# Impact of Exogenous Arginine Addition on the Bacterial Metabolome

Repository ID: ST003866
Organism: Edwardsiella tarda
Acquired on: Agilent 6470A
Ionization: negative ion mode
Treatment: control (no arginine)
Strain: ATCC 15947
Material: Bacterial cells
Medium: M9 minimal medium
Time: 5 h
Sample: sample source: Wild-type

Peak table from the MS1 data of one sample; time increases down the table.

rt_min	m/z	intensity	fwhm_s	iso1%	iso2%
8.61	239.2009	7.0e5	5	-	-
8.61	550.3134	6.6e5	5	-	-
8.62	559.3147	4.8e6	5	29	6
8.62	242.9428	3.1e6	6	-	-
8.62	452.9215	3.0e6	9	10	-
8.62	129.9744	1.8e6	7	-	-
8.62	566.3105	1.8e6	4	35	-
8.62	378.9178	1.7e6	7	-	-
8.63	384.9345	4.6e6	8	8	-
8.63	144.9221	2.4e6	8	-	-
8.63	310.9305	1.9e6	6	-	-
8.63	158.9773	1.6e6	6	-	-
8.63	576.2547	1.4e6	7	34	-
8.63	198.9306	1.4e6	6	-	-
8.63	178.9621	7.8e5	7	-	-
8.63	102.9554	7.0e5	7	-	-
8.64	152.9946	5.0e6	5	-	-
8.64	449.1916	2.6e6	4	-	-
8.64	578.3083	1.4e6	6	-	-
8.64	160.9754	1.0e6	7	-	-
8.64	226.9651	1.0e6	6	-	-
8.64	633.2011	1.5e6	6	27	-
8.64	568.2882	8.9e5	10	-	-
8.64	514.8917	8.2e5	6	-	-
8.64	606.2874	7.1e5	5	-	-
8.64	512.7888	6.6e5	9	-	-
8.65	585.3306	2.3e6	4	32	-
8.65	475.2612	7.4e5	5	-	-
8.65	656.8842	6.7e5	9	-	-
8.66	654.2250	4.8e6	4	24	-
8.66	722.2134	1.3e6	6	33	-
8.66	790.2016	9.7e5	3	-	-
8.66	263.2013	9.3e5	4	-	-
8.67	508.2191	2.2e6	4	-	-
8.67	597.2784	9.9e5	22	-	-
8.67	580.2212	9.8e5	4	-	-
8.67	539.2740	8.4e5	4	-	-
8.67	553.2966	6.9e5	5	-	-
8.67	129.5623	6.8e5	3	-	-
8.68	875.5169	2.7e6	8	53	-
